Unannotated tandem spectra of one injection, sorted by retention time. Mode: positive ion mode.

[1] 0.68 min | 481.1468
<peaks>
  102.053|29
  163.196|14
  169.094|22
  180.973|100
  181.008|6
  181.231|7
  196.875|40
  196.903|6
  215.934|32
  247.192|17
  263.128|9
  290.938|7
  313.104|56
  313.138|9
</peaks>

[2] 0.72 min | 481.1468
<peaks>
  112.894|33
  129.100|70
  129.143|5
  180.971|66
  181.027|68
  181.094|4
  228.997|31
  240.995|70
  241.027|14
  258.973|22
  286.836|12
  307.713|25
  312.791|8
  314.996|7
  330.762|46
  330.824|4
  330.852|3
  342.946|35
  343.005|3
  481.140|100
</peaks>

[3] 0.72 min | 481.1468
<peaks>
  47.927|29
  63.089|8
  106.073|100
  112.893|14
  112.908|15
  163.039|9
  171.085|73
  178.031|49
  207.073|17
  214.937|47
  245.820|12
  289.178|7
  419.398|5
</peaks>

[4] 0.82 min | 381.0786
<peaks>
  73.013|100
  73.047|6
  139.075|52
  152.070|58
  164.985|100
  165.044|13
  188.102|30
  208.833|38
  221.133|27
  224.916|77
  228.083|95
  228.111|20
  228.141|6
  257.088|62
</peaks>

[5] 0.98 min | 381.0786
<peaks>
  40.960|5
  40.972|1
  159.116|3
  219.016|1
  219.134|5
  219.171|5
  229.119|1
  275.099|4
  316.990|2
  317.680|1
  362.888|2
  381.079|100
</peaks>

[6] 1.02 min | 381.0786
<peaks>
  148.041|1
  165.088|1
  189.911|1
  219.135|5
  226.959|3
  229.007|1
  257.063|3
  257.097|1
  300.096|1
  323.043|1
  340.078|2
  358.694|1
  372.698|5
  372.794|1
  381.079|100
</peaks>

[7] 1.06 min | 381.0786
<peaks>
  67.053|71
  67.075|6
  164.920|9
  168.995|76
  201.126|37
  211.920|66
  219.175|25
  242.078|100
  247.062|16
  248.886|17
  248.908|6
  260.983|27
  273.001|35
  299.213|6
  306.973|43
  322.911|6
  381.079|19
</peaks>

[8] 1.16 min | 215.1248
<peaks>
  55.933|100
  92.900|71
  92.935|8
  94.980|71
  94.998|15
  95.032|5
  96.959|46
  98.078|5
  129.074|46
  140.124|18
  176.086|15
</peaks>

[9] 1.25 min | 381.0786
<peaks>
  81.032|52
  98.975|81
  211.064|100
  211.131|9
  213.058|39
  233.786|16
</peaks>

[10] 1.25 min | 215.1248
<peaks>
  85.118|5
  92.898|5
  97.965|36
  101.938|25
  125.955|21
  150.973|9
  215.126|100
</peaks>

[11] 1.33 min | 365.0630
<peaks>
  111.032|3
  120.080|2
  129.101|2
  131.048|2
  147.044|4
  185.039|8
  201.007|2
  203.051|4
  246.112|2
  294.089|1
  319.006|1
  320.700|4
  322.083|1
  325.057|1
  329.162|3
  330.212|1
  333.104|5
  356.702|2
  363.329|2
  363.438|1
  365.063|100
</peaks>

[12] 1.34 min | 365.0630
<peaks>
  97.027|11
  97.065|10
  157.039|4
  160.028|13
  185.041|27
  203.052|100
  215.973|5
  229.036|10
  242.083|7
  267.088|4
  274.986|8
  276.891|7
  292.188|10
  348.108|7
</peaks>

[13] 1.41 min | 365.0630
<peaks>
  40.960|3
  97.066|4
  115.074|7
  128.040|3
  151.110|4
  169.120|3
  170.078|4
  171.079|3
  171.101|3
  176.114|4
  187.110|3
  189.091|3
  189.113|3
  201.014|2
  215.141|3
  217.086|3
  259.096|5
  277.109|4
  281.071|3
  321.168|3
  347.170|5
  365.063|100
</peaks>

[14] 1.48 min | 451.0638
<peaks>
  94.072|1
  111.004|1
  121.100|1
  127.040|1
  271.133|1
  285.108|1
  287.015|1
  303.118|1
  391.173|2
  407.073|1
  419.141|1
  433.179|1
  451.064|100
</peaks>

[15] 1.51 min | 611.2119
<peaks>
  195.078|4
  203.051|3
  219.026|3
  265.062|4
  435.178|4
  463.155|3
  551.190|56
  552.193|7
  611.211|100
</peaks>

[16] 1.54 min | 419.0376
<peaks>
  91.039|2
  133.062|3
  153.129|4
  153.152|1
  171.137|5
  177.053|4
  215.055|4
  233.021|10
  239.199|3
  242.991|3
  244.993|3
  248.108|4
  249.144|2
  277.160|1
  284.089|2
  287.137|1
  291.105|4
  297.071|3
  306.165|1
  331.146|5
  375.160|2
  419.037|100
</peaks>

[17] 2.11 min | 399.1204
<peaks>
  43.015|2
  151.110|6
  237.074|5
  241.142|3
  242.203|2
  255.148|1
  312.076|5
  317.089|4
  325.169|3
  328.675|3
  347.222|2
  353.198|6
  364.220|5
  367.094|34
  367.385|1
  368.093|3
  369.105|6
  381.112|6
  381.225|2
  382.118|2
  399.121|100
</peaks>

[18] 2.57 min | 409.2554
<peaks>
  97.027|10
  109.062|6
  135.078|10
  156.038|26
  169.046|18
  171.079|10
  174.100|10
  183.064|6
  183.080|8
  186.222|92
  187.223|16
  249.175|10
  269.134|21
  281.135|97
  296.170|21
  309.165|14
  321.167|100
  321.382|7
  324.166|19
  346.179|9
  368.160|20
  409.257|54
</peaks>

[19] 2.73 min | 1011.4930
<peaks>
  111.041|15
  179.083|12
  249.089|18
  267.099|9
  267.135|9
  327.157|100
  328.160|5
  355.151|25
  415.173|9
  517.241|100
  518.244|6
</peaks>

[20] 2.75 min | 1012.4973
<peaks>
  83.010|6
  111.041|23
  179.083|15
  180.086|6
  249.088|21
  250.091|8
  267.099|9
  267.135|10
  268.103|4
  268.138|5
  327.156|100
  328.160|49
  355.152|21
  356.154|12
  415.173|9
  416.176|5
  517.240|81
  518.244|85
</peaks>

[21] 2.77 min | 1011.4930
<peaks>
  83.010|34
  111.005|9
  111.041|89
  157.101|26
  179.083|70
  239.104|8
  249.088|100
  267.099|16
  267.134|10
  327.156|59
  355.151|12
  415.173|5
</peaks>

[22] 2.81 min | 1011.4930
<peaks>
  327.156|17
  355.151|6
  517.241|100
  518.245|5
  1011.492|19
</peaks>

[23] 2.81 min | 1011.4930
<peaks>
  83.010|39
  111.005|16
  111.041|72
  157.100|21
  179.083|54
  180.084|5
  239.102|9
  249.089|100
  267.099|17
  267.134|6
  327.157|61
  355.150|5
  415.175|7
</peaks>

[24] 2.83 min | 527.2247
<peaks>
  83.009|7
  123.041|100
  124.045|4
  157.101|16
  179.082|25
  180.085|7
  239.106|7
  249.089|57
  267.100|36
  279.133|11
  339.157|96
  340.159|6
  367.151|20
  427.173|5
  527.226|5
</peaks>

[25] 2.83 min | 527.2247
<peaks>
  83.010|11
  123.042|100
  157.100|27
  179.082|20
  244.104|4
  249.088|61
  279.138|8
  339.153|6
  367.150|7
  407.169|4
</peaks>

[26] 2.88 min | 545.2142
<peaks>
  83.047|6
  98.975|17
  129.067|35
  131.083|24
  139.006|100
  139.028|16
  141.020|13
  141.068|21
  142.077|35
  157.100|73
  159.118|14
  171.115|16
  187.073|20
  187.087|11
  195.076|9
  210.009|16
  265.060|18
  267.104|12
  339.183|23
  339.227|5
  408.297|11
  455.213|7
</peaks>

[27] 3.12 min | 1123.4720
<peaks>
  517.204|100
  517.276|18
  518.207|6
  629.256|50
  1123.472|10
</peaks>

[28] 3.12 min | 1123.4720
<peaks>
  517.204|100
  517.277|21
  629.256|58
</peaks>

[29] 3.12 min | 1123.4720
<peaks>
  83.049|35
  181.083|80
  195.098|5
  197.094|12
  227.089|9
  285.146|20
  291.122|32
  293.114|7
  341.133|6
  369.133|4
  373.162|14
  387.141|4
  417.152|36
  447.200|10
  469.183|23
  517.204|100
  517.272|9
  569.234|18
  629.257|96
  630.262|4
</peaks>

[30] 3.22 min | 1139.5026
<peaks>
  529.205|100
  530.207|13
  531.209|6
  633.285|19
  1139.503|13
</peaks>

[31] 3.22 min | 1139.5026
<peaks>
  83.048|20
  193.083|100
  194.085|4
  239.087|7
  255.099|5
  291.123|22
  369.130|7
  429.152|32
  513.246|13
  529.203|94
  530.208|12
  531.204|4
  573.260|4
  633.285|11
</peaks>

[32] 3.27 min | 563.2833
<peaks>
  125.020|11
  125.057|15
  143.085|10
  194.062|6
  277.103|4
  287.129|9
  299.125|10
  401.192|100
  401.271|4
  402.198|4
  464.235|5
  503.266|4
  504.244|5
  512.166|4
  518.134|5
  533.243|9
  563.283|53
</peaks>

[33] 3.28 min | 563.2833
<peaks>
  83.043|44
  125.020|100
  125.057|47
  129.067|47
  139.008|45
  142.077|22
  143.085|45
  144.062|8
  157.098|23
  171.081|47
  211.065|12
  215.075|36
  241.120|15
  249.080|13
  251.071|43
  287.052|11
  299.130|16
  300.063|9
  358.144|22
  375.083|20
  375.109|13
  485.229|14
</peaks>

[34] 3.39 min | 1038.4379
<peaks>
  529.204|47
  530.208|55
  531.219|100
  532.223|49
  1038.435|8
</peaks>

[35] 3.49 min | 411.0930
<peaks>
  67.054|100
  79.055|86
  79.080|8
  79.096|7
  91.053|61
  107.085|49
  107.096|24
  108.088|84
  108.142|6
  133.103|86
  133.160|8
  134.102|43
  156.962|14
  208.033|18
  219.093|11
  239.178|88
  239.240|7
  261.108|42
  275.134|8
  277.134|27
  304.997|28
  329.165|29
</peaks>

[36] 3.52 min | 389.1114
<peaks>
  149.045|50
  207.031|15
  223.063|100
  224.063|5
  281.051|48
  297.082|26
  355.069|12
</peaks>

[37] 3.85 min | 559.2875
<peaks>
  83.010|15
  111.005|4
  111.041|18
  141.070|4
  142.077|33
  157.101|100
  249.089|13
</peaks>

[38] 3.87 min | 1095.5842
<peaks>
  327.157|13
  355.150|4
  559.288|100
  560.292|6
  1095.585|29
</peaks>

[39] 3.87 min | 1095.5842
<peaks>
  111.041|16
  179.084|8
  249.089|15
  267.099|8
  267.136|9
  327.157|81
  355.151|21
  415.172|4
  559.288|100
</peaks>

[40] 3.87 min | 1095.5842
<peaks>
  83.010|49
  111.005|12
  111.041|100
  157.100|28
  179.082|79
  239.104|10
  249.089|96
  267.099|15
  267.135|10
  327.156|82
  328.160|4
  355.151|12
  415.174|6
</peaks>

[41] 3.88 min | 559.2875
<peaks>
  83.010|10
  111.005|5
  111.041|33
  157.100|5
  179.083|30
  239.104|5
  249.089|39
  267.099|13
  267.135|10
  327.156|100
  355.152|18
  415.172|7
  559.288|17
</peaks>

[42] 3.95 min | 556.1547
<peaks>
  73.046|6
  207.032|5
  223.062|25
  225.042|9
  266.997|6
  281.051|19
  355.069|100
  356.070|9
  371.101|13
</peaks>

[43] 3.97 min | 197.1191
<peaks>
  51.023|13
  54.983|9
  56.964|100
  82.979|25
  83.983|7
  92.057|12
</peaks>

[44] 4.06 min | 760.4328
<peaks>
  73.046|7
  88.075|25
  102.091|6
  298.310|100
  341.017|8
  760.434|47
</peaks>

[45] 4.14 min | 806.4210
<peaks>
  57.069|4
  88.075|12
  270.279|100
  271.282|6
  344.298|5
  806.421|69
</peaks>

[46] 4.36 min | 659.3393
<peaks>
  83.009|26
  111.005|6
  111.041|53
  157.101|100
  179.082|13
  249.088|62
  250.092|5
  267.157|26
</peaks>

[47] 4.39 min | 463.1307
<peaks>
  73.046|12
  149.044|16
  207.032|28
  223.063|74
  266.999|12
  281.051|100
  282.051|5
  297.082|6
  341.017|6
  355.070|22
</peaks>

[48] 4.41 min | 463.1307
<peaks>
  73.046|13
  149.044|18
  207.032|31
  223.064|78
  266.999|14
  281.051|100
  282.052|5
  297.082|4
  341.018|6
  355.070|26
</peaks>

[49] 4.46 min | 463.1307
<peaks>
  149.045|27
  167.055|4
  207.032|9
  223.063|100
  281.051|69
  297.082|70
  341.017|5
  355.069|34
  371.101|33
  429.089|8
  445.120|5
</peaks>

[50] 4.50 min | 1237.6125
<peaks>
  573.268|100
  574.270|5
  687.337|21
  1237.614|29
</peaks>

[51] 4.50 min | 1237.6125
<peaks>
  83.049|12
  237.145|51
  291.123|14
  473.215|20
  573.267|100
  574.269|4
  627.314|8
  687.335|32
</peaks>

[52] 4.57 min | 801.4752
<peaks>
  185.043|6
  333.203|5
  425.179|10
  491.260|74
  533.271|5
  563.281|10
  605.331|4
  619.343|8
  659.373|4
  673.390|19
  675.371|100
  676.374|9
  713.423|6
  715.401|64
  716.409|6
  727.433|6
  755.433|92
  756.433|9
  783.469|15
  801.475|28
</peaks>

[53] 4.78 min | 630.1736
<peaks>
  73.047|4
  223.064|31
  267.000|4
  281.052|41
  297.083|11
  355.070|100
  356.068|5
  371.101|35
  429.090|25
</peaks>

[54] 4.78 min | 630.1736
<peaks>
  73.047|88
  147.066|6
  207.032|67
  223.064|43
  267.000|87
  281.052|100
  324.986|4
  326.965|5
  341.018|25
  355.072|54
  356.068|6
</peaks>

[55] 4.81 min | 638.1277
<peaks>
  149.129|24
  149.161|2
  149.195|2
  160.086|12
  172.037|7
  476.180|3
  477.123|3
  490.262|5
  499.212|19
  517.217|3
  534.262|9
  534.862|4
  551.253|4
  559.245|2
  560.236|24
  562.142|3
  578.689|6
  588.231|24
  610.274|13
  620.113|4
  630.570|4
  638.127|100
</peaks>

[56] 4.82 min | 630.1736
<peaks>
  73.046|100
  147.064|6
  207.032|48
  223.063|26
  266.999|86
  281.051|77
  282.051|6
  324.985|6
  341.017|29
  342.018|4
  355.070|76
  356.069|5
</peaks>

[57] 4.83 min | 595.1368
<peaks>
  45.015|24
  71.048|8
  73.046|70
  75.026|11
  132.048|8
  147.065|7
  175.143|6
  207.033|82
  208.029|9
  223.061|16
  250.967|10
  265.018|17
  266.998|43
  281.050|100
  339.140|8
  355.069|17
  355.084|7
  461.233|8
  462.230|11
  463.239|6
  521.276|8
  535.258|18
</peaks>

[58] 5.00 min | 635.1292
<peaks>
  75.988|1
  80.995|1
  90.113|5
  135.116|18
  135.169|1
  181.124|2
  256.311|1
  321.165|10
  344.651|1
  527.223|5
  536.862|1
  547.266|9
  589.396|3
  606.280|7
  631.382|5
  632.373|3
  635.128|100
</peaks>

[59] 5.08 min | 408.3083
<peaks>
  45.033|8
  81.019|100
  82.023|8
  94.026|29
  108.042|9
  131.162|6
  136.072|5
  137.081|11
  150.087|7
  164.104|7
  178.121|15
  186.222|72
  187.225|43
  192.136|8
  195.120|9
  206.152|23
  220.169|8
  221.175|11
  248.157|7
  250.177|68
  269.153|8
  362.227|5
</peaks>

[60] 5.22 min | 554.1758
<peaks>
  223.064|19
  281.053|4
  297.082|7
  355.070|15
  371.102|100
  372.102|5
</peaks>

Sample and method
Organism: Thapsia garganica
Preparation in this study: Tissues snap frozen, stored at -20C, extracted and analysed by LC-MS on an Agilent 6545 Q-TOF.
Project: Thapsia Chemical Defense
